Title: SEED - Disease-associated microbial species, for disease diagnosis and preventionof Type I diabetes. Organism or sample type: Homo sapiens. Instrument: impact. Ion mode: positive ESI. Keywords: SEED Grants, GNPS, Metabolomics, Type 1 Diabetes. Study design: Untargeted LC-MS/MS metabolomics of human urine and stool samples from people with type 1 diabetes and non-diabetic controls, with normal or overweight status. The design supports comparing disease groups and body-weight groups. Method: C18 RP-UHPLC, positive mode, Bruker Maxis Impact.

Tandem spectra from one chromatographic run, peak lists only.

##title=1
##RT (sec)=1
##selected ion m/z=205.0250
Peak m/z	Relative
84.960	100
98.986	48
102.970	20
116.996	27
135.008	16
144.993	12
153.018	13
163.004	22
174.985	37
181.013	9

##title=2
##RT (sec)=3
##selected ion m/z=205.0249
Peak m/z	Relative
84.960	100
98.986	36
102.970	17
116.997	32
135.008	16
144.992	16
153.018	11
163.003	19
174.985	40
184.969	16

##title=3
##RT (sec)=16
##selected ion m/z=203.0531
Peak m/z	Relative
81.070	4
84.080	12
85.066	13
99.043	3
102.091	100
103.096	5
119.019	3
123.116	5
203.053	18

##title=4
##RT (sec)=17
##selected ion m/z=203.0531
Peak m/z	Relative
84.080	13
85.065	14
102.091	100
103.093	8
119.017	6
123.116	5
128.108	3
146.118	3
174.986	3
203.054	21

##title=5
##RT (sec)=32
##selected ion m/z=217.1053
Peak m/z	Relative
116.108	9
129.023	9
147.034	10
156.138	8
171.031	7
174.002	13
174.982	14
180.987	9
198.995	22
217.105	100

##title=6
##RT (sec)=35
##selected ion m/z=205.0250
Peak m/z	Relative
84.959	100
98.987	45
102.970	16
116.996	28
135.007	27
144.992	15
153.019	22
163.004	21
174.985	53
184.970	17

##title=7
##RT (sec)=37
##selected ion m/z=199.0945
Peak m/z	Relative
106.991	14
124.999	8
138.963	12
140.959	6
156.972	18
158.969	16
174.983	100
175.985	6
176.981	47
194.991	22

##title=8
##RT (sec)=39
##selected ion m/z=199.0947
Peak m/z	Relative
98.989	8
125.003	17
138.967	9
140.960	12
156.974	23
158.971	16
174.982	100
175.984	8
176.981	49
194.990	25

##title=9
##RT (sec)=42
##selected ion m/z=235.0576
Peak m/z	Relative
98.986	39
133.030	24
151.036	32
158.928	32
198.932	47
203.061	45
205.038	33
215.061	26
215.090	38
216.940	100

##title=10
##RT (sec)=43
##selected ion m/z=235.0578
Peak m/z	Relative
84.960	40
153.023	36
159.024	33
170.963	28
185.048	40
187.027	45
189.043	47
198.932	60
203.059	29
216.943	100

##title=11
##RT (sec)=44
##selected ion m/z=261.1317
Peak m/z	Relative
84.960	16
185.050	21
198.997	20
203.059	18
215.059	23
221.070	16
233.069	18
234.952	27
236.946	14
261.130	100

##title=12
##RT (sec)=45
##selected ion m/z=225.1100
Peak m/z	Relative
138.964	14
156.975	33
157.017	13
158.991	14
174.985	100
176.983	14
184.970	69
202.980	13
203.021	14
225.113	16

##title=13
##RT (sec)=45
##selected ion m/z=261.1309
Peak m/z	Relative
185.048	9
198.998	18
200.991	13
203.058	17
207.054	7
215.058	12
233.071	8
234.954	9
254.958	7
261.131	100

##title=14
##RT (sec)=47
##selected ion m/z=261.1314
Peak m/z	Relative
181.052	5
185.048	6
198.997	17
200.991	5
203.061	6
234.952	15
244.934	6
248.941	5
252.963	5
261.131	100

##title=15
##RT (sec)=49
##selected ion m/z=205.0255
Peak m/z	Relative
84.960	100
98.986	37
102.969	22
116.997	22
135.008	18
144.993	13
153.020	9
156.974	12
163.003	17
174.985	41

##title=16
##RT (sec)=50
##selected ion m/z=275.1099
Peak m/z	Relative
189.045	8
198.931	10
207.056	6
216.943	15
231.057	7
234.953	100
235.954	13
252.964	38
259.117	11
275.111	24

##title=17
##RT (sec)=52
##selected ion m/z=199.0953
Peak m/z	Relative
107.049	20
125.002	11
138.964	18
155.989	9
156.972	23
158.970	16
174.983	100
175.987	9
176.980	69
194.992	19

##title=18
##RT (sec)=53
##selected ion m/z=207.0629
Peak m/z	Relative
84.960	93
98.986	40
102.970	25
116.998	23
120.982	15
135.008	15
156.975	36
163.001	20
174.984	100
184.968	34

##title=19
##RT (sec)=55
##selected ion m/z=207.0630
Peak m/z	Relative
84.960	100
98.987	32
116.998	38
135.008	22
138.963	13
144.991	16
156.976	22
163.003	20
174.986	93
184.972	32

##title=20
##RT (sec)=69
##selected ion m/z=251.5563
Peak m/z	Relative
139.039	12
167.038	5
174.984	6
185.049	8
198.928	7
216.940	15
229.040	7
234.951	100
235.949	7
245.034	6

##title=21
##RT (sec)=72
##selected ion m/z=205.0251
Peak m/z	Relative
84.960	100
98.986	45
102.970	25
116.996	37
135.008	22
144.992	16
153.019	15
163.004	24
174.986	43
184.969	15

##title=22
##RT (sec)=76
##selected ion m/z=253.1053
Peak m/z	Relative
139.038	7
185.048	8
198.930	7
203.059	8
216.942	13
227.024	9
229.036	7
234.953	100
235.953	12
247.050	9

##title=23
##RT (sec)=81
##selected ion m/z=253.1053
Peak m/z	Relative
139.038	27
185.049	12
187.028	6
198.931	9
203.061	11
216.942	19
227.023	13
234.952	100
235.950	8
253.106	7

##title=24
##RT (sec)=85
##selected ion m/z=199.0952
Peak m/z	Relative
106.991	9
125.002	14
138.964	12
140.960	12
156.974	38
158.971	27
174.004	12
174.983	100
176.981	59
194.993	16

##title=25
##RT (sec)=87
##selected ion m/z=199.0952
Peak m/z	Relative
125.001	16
138.964	20
156.975	30
158.971	17
174.003	9
174.984	100
175.981	13
176.981	60
188.973	8
194.991	34

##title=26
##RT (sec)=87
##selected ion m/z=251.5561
Peak m/z	Relative
123.046	6
128.985	6
139.040	25
182.997	7
184.007	6
198.928	10
216.941	16
227.024	10
234.951	100
235.954	8

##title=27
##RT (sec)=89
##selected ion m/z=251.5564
Peak m/z	Relative
110.975	9
123.046	7
139.039	37
184.007	7
198.931	12
200.949	7
216.943	12
227.024	19
234.952	100
245.035	11

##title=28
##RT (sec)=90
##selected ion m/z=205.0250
Peak m/z	Relative
84.959	100
98.986	48
102.970	17
116.997	28
135.009	31
144.993	22
156.972	14
163.003	37
174.985	37
184.968	13

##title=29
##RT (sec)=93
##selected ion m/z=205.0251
Peak m/z	Relative
84.959	100
98.987	35
102.969	19
116.997	31
123.080	11
135.007	25
144.994	23
163.002	27
174.987	39
184.969	16

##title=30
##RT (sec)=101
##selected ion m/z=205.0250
Peak m/z	Relative
84.960	100
98.986	32
102.970	22
116.997	29
135.007	20
144.992	13
156.975	9
163.003	27
174.985	36
184.969	10
